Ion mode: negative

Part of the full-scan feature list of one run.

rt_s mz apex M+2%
738 290.968 1.4e5 -
738 365.037 2.1e5 -
738 174.041 1.1e5 -
738 115.040 6.1e4 -
738 562.986 5.1e4 -
738 171.067 4.9e4 -
738 436.956 4.8e4 -
739 87.009 5.2e5 -
739 190.949 1.2e5 -
739 134.048 6.6e4 -
739 524.000 5.8e4 -
739 373.972 5.4e4 -
741 371.975 8.2e4 -
741 191.028 2.0e5 -
741 217.017 9.9e4 -
741 168.991 5.0e4 -
742 99.009 6.7e5 -
742 191.013 2.7e5 -
742 212.990 2.3e5 -
742 191.011 2.2e5 -
742 191.090 1.4e5 -
742 231.000 5.0e4 -
744 372.972 3.2e5 -
744 293.998 1.3e5 -
744 360.972 7.4e4 -
744 387.961 5.0e4 -
745 375.038 8.8e4 -
746 294.994 5.8e5 -
746 504.946 1.3e5 -
746 191.008 9.9e4 -
746 259.010 6.6e4 -
746 191.035 5.2e4 -
747 503.961 7.8e4 -
747 213.002 6.3e4 -
747 90.972 5.4e4 -
747 492.962 4.5e4 -
748 503.945 3.7e5 -
748 521.957 5.5e4 -
749 604.072 1.6e5 -
749 402.012 1.3e5 -
749 252.469 9.7e4 -
749 191.006 4.9e4 -
749 242.031 4.5e4 -
750 251.971 1.3e5 -
750 142.999 1.6e5 -
750 354.062 1.2e5 -
750 205.036 1.1e5 -
750 369.000 7.7e4 -
751 525.927 5.9e4 -
752 96.970 3.9e5 -
753 418.064 7.8e4 -
755 337.042 1.4e5 -
755 277.057 5.2e4 -
756 503.975 5.1e4 -
756 186.041 1.9e5 -
756 367.053 1.2e5 -
756 177.029 7.8e4 -
756 385.063 7.4e4 -
756 134.048 6.8e4 -
758 360.058 3.3e5 -
758 363.038 3.2e5 -
758 380.053 2.6e5 -
758 191.030 8.4e4 -
758 305.052 6.4e4 -
758 291.036 6.1e4 -
758 191.091 5.4e4 -
758 344.979 4.6e4 -
758 138.985 4.5e4 -
759 247.010 6.7e5 -
759 304.079 3.2e5 -
759 197.007 7.3e4 -
759 175.033 5.4e4 -
759 318.084 4.8e4 -
761 286.069 6.2e4 -
761 268.992 6.2e4 -
761 362.042 9.2e4 -
762 333.047 1.6e5 -
762 263.041 8.3e4 -
762 346.079 4.9e4 -
763 388.945 4.6e5 -
763 303.036 8.6e4 -
763 351.058 6.5e4 -
763 248.013 6.1e4 -
763 410.928 5.1e4 -
764 410.915 1.4e5 -
767 354.961 7.9e4 -
767 276.983 9.1e4 -
769 349.042 2.8e5 -
769 73.030 1.3e5 -
770 422.089 9.6e4 -
773 461.058 4.7e4 -
773 319.032 2.5e5 -
773 130.999 1.2e5 -
773 233.031 1.2e5 -
776 307.065 9.5e4 -
776 78.959 5.1e4 -
778 304.062 4.8e5 5
778 330.048 1.2e5 -
778 326.044 5.1e4 -
780 391.053 4.4e5 -
780 383.047 4.8e4 -
781 344.027 9.0e4 -
783 525.987 1.0e5 -
783 392.056 7.8e4 -
783 134.994 7.0e4 -
783 293.016 4.7e4 -
786 546.951 5.0e5 15
786 272.973 1.0e5 -
786 117.986 9.5e4 -
786 568.935 9.4e4 -
786 78.959 6.4e4 -
786 288.037 5.6e4 -
787 337.042 1.5e5 -
789 521.984 2.9e5 -
789 543.951 1.4e5 19
789 158.994 7.3e4 -
789 466.987 5.0e4 -
792 465.094 5.0e4 -
792 271.473 4.9e4 -
795 579.029 3.0e5 6
795 386.930 1.2e5 -
795 408.899 5.0e4 -
795 386.034 2.7e5 -
795 141.020 1.1e5 -
795 78.959 5.0e4 -
801 258.026 1.5e5 -
801 496.989 1.0e5 -
801 240.871 5.3e4 -
803 191.009 9.3e4 -
804 231.015 6.6e4 -
804 518.957 5.9e4 -
804 188.940 5.5e4 -
804 298.914 4.6e4 -
806 190.008 4.2e5 -
807 78.959 5.0e4 -
809 348.030 7.0e4 -
811 136.965 1.3e5 -
812 347.027 5.6e5 -
812 226.997 6.3e4 -
814 162.960 7.2e4 -
814 145.099 7.2e4 -
815 232.925 5.8e4 -
817 153.113 1.6e5 -
817 134.048 5.0e4 -
821 537.979 1.3e5 -
821 559.948 5.2e4 -
825 72.993 9.4e4 -
825 331.032 6.3e4 -
825 365.038 5.7e4 -
825 146.018 4.7e4 -
826 279.471 7.7e4 -
829 370.956 1.3e5 -
829 292.978 9.1e4 -
829 170.994 1.9e5 -
829 86.025 7.4e4 -
830 319.032 1.0e5 -
830 386.009 5.2e4 -
832 337.042 2.1e5 -
833 685.103 1.3e5 -
834 303.056 6.9e5 -
834 663.118 3.3e5 5
834 424.037 1.7e5 -
834 502.014 1.3e5 -
834 320.079 7.9e4 -
834 284.042 7.8e4 -
835 364.027 1.7e5 -
835 343.049 9.8e4 -
835 241.055 8.5e4 -
835 342.034 7.0e4 -
835 110.025 4.6e5 -
835 159.528 2.6e5 -
835 216.052 2.6e5 -
835 641.136 1.2e5 -
837 335.027 5.1e4 -
837 317.016 2.3e5 -
837 304.057 1.1e5 -
837 146.046 1.1e5 -
837 320.083 1.1e5 -
837 293.176 9.8e4 -
837 358.019 8.4e4 -
837 320.048 7.6e4 -
837 172.062 6.9e4 -
837 320.216 5.3e4 -
837 196.062 5.0e4 -
838 538.140 4.8e4 -
838 275.005 6.1e4 -
840 494.175 6.3e4 -
840 516.158 7.2e4 -
841 289.021 4.1e5 -
841 555.991 1.6e5 -
841 288.476 5.6e4 -
843 101.025 6.4e5 -
845 212.021 8.2e4 -
846 347.217 5.4e4 -
846 131.083 5.7e5 -
847 369.199 1.6e5 -
848 134.047 5.2e4 -
849 391.181 4.6e4 -
849 195.087 3.6e5 -
849 138.094 1.6e5 -
849 205.095 1.2e5 -
849 174.102 4.9e4 -
850 259.010 1.3e5 -
851 178.060 1.1e5 -
851 379.207 1.1e5 -
851 156.078 6.1e4 -
851 182.110 4.8e4 -
852 235.079 1.0e5 -
852 127.999 8.2e4 -
854 188.020 6.8e4 -
855 172.958 6.6e5 -
855 301.051 5.8e4 -
863 380.048 5.0e4 -
863 254.016 1.1e5 -
863 556.975 5.7e4 -
866 154.999 2.6e5 -
867 559.948 1.2e5 -
868 369.009 7.5e4 -
868 247.010 4.6e4 -
869 174.013 1.4e5 -
869 279.471 9.6e4 -
871 154.999 2.9e5 -
871 226.997 6.2e4 -
872 99.009 6.2e5 -
874 172.958 6.3e5 -
877 359.982 6.3e4 -
877 699.005 6.1e4 -
885 172.958 6.3e5 -
885 116.929 5.0e5 -
885 105.019 2.1e5 -
885 301.021 5.3e4 -
888 537.979 2.7e5 -
888 117.929 6.0e4 -
891 195.906 1.3e5 -
892 99.009 4.8e5 -
892 272.884 2.2e5 -
896 172.958 6.8e5 -
896 254.982 6.6e5 -
896 350.862 4.9e4 -
903 99.009 5.9e5 -
903 111.009 5.8e5 -
908 173.010 5.5e5 -
908 258.921 1.0e5 -
910 75.009 2.3e5 -
914 76.970 1.7e5 -
917 116.929 3.1e5 -
929 254.982 2.0e5 -
930 99.009 4.8e5 -
933 116.929 2.8e5 -
933 166.055 2.0e5 -
933 238.892 6.7e4 -
937 99.009 6.0e5 -
937 111.009 5.6e5 -
937 105.019 2.1e5 -
939 76.970 1.7e5 -
941 135.945 8.7e4 -
945 232.925 1.9e5 -
945 174.955 6.3e4 -
945 292.892 5.0e4 -
945 310.903 4.5e4 -
947 154.948 2.4e5 -
947 76.970 1.7e5 -
950 99.009 5.5e5 -
955 99.009 5.6e5 -
955 75.009 2.3e5 -
955 237.125 8.7e4 -
964 140.966 7.5e4 -
969 111.009 4.7e5 -
981 99.009 5.1e5 -
986 406.904 9.8e4 -
986 173.958 9.3e4 -
987 156.944 4.8e4 -
990 89.025 6.7e5 -
990 99.009 5.2e5 -
990 198.955 7.5e4 -
993 111.009 4.7e5 -
995 76.970 1.7e5 -
997 87.009 2.5e5 -
1012 110.025 2.5e5 -
1012 105.019 1.7e5 -
1012 76.970 1.6e5 -
1012 298.914 6.3e4 -
1017 320.897 5.2e4 -
1021 99.009 5.3e5 -
1021 127.004 1.0e5 -
1023 105.019 1.9e5 -
1028 110.025 2.5e5 -
1035 111.009 4.7e5 -
1037 328.926 1.4e5 -
1045 96.978 6.8e4 -
1046 111.009 4.2e5 -
1049 250.948 1.1e5 -
1052 76.970 1.5e5 -
1054 172.971 8.5e4 -
1060 314.887 9.2e4 -
1062 76.970 1.6e5 -
1063 180.959 1.0e5 -
1065 99.009 4.3e5 -
1071 127.004 1.0e5 -
1071 254.920 7.4e4 -
1073 99.009 4.9e5 -
1073 111.009 4.7e5 -
1073 154.960 5.1e4 -
1079 354.880 5.3e4 -
1079 100.986 2.1e5 -
1079 204.914 7.4e4 -
1080 376.862 5.5e4 -
1085 244.906 6.3e4 -
1085 246.930 9.1e4 -
1085 310.878 6.7e4 -
1085 312.903 5.0e4 -
1087 416.843 5.9e4 -
1087 350.871 5.9e4 -
1088 418.867 4.9e4 -
1088 105.019 1.9e5 -
1088 336.890 4.7e4 -
1088 169.099 4.5e4 -
1089 356.886 6.2e4 -
1089 375.871 6.0e4 -
1089 408.856 4.7e4 -
1090 166.958 3.9e5 -
1090 128.036 3.3e5 -
1090 116.929 2.5e5 -
1090 75.009 2.0e5 -
1090 94.993 1.8e5 -
1090 548.816 4.6e4 -
1091 99.009 5.9e5 -
1091 101.025 5.1e5 -
1091 111.009 5.1e5 -
1091 80.012 4.7e5 -
1091 96.978 7.8e4 -
1091 120.972 7.0e4 -
1094 825.065 8.2e4 -
1096 803.075 1.0e5 -
1096 123.902 7.4e4 -
1096 944.029 6.2e4 -
1096 951.195 5.4e4 -
1096 105.936 5.2e4 -
1097 110.025 2.7e5 -
1097 895.709 8.2e4 -
1097 860.722 6.5e4 -
1097 931.196 6.2e4 -
1097 909.039 5.6e4 -
1099 89.025 6.4e5 -
1099 71.014 1.9e5 -
1099 163.014 1.8e5 -
1099 838.399 1.3e5 -
1099 123.003 1.2e5 -
1099 898.214 1.1e5 -
1099 200.958 1.0e5 -
1099 100.989 1.0e5 -
1099 803.408 8.4e4 -
1099 103.028 6.9e4 -
1099 232.925 6.7e4 -
1099 101.012 6.2e4 -
1099 412.887 5.2e4 -
1099 417.863 4.6e4 -
1099 478.858 4.5e4 -
1100 122.931 1.5e5 -
1100 98.025 1.2e5 -
1100 228.948 9.5e4 -
1100 707.774 7.1e4 -
1100 878.715 7.0e4 -
1100 166.901 7.0e4 -
1100 81.015 6.6e4 -
1100 303.903 6.5e4 -
1100 96.009 4.8e4 -
1102 188.930 2.6e5 -
1102 768.089 1.2e5 -
1102 419.867 7.3e4 -
1102 562.803 5.0e4 -
1103 163.017 2.2e5 -
1103 79.865 1.9e5 -
1103 229.026 1.8e5 -
1103 228.844 1.7e5 -
1103 114.020 1.6e5 -
1103 458.828 1.2e5 -
1103 228.836 9.8e4 -
1103 140.934 8.2e4 -
1103 865.730 7.0e4 -
1103 85.752 5.1e4 -
1105 162.953 4.6e5 -
1105 91.639 3.3e5 -
1105 648.121 2.2e5 -
1105 860.387 1.2e5 -
1105 294.882 8.9e4 -
1105 182.989 8.7e4 -
1105 481.888 6.8e4 -
1106 402.885 2.0e5 -
1106 352.863 2.4e5 -
1106 228.948 1.7e5 -
1106 244.964 1.6e5 -
1106 336.891 9.4e4 -
1106 561.321 8.7e4 -
1107 667.286 1.3e5 -
1107 375.871 1.2e5 -
1107 654.303 6.9e4 -
1108 190.944 6.0e5 -
1108 185.977 4.5e5 -
1108 286.891 3.4e5 -
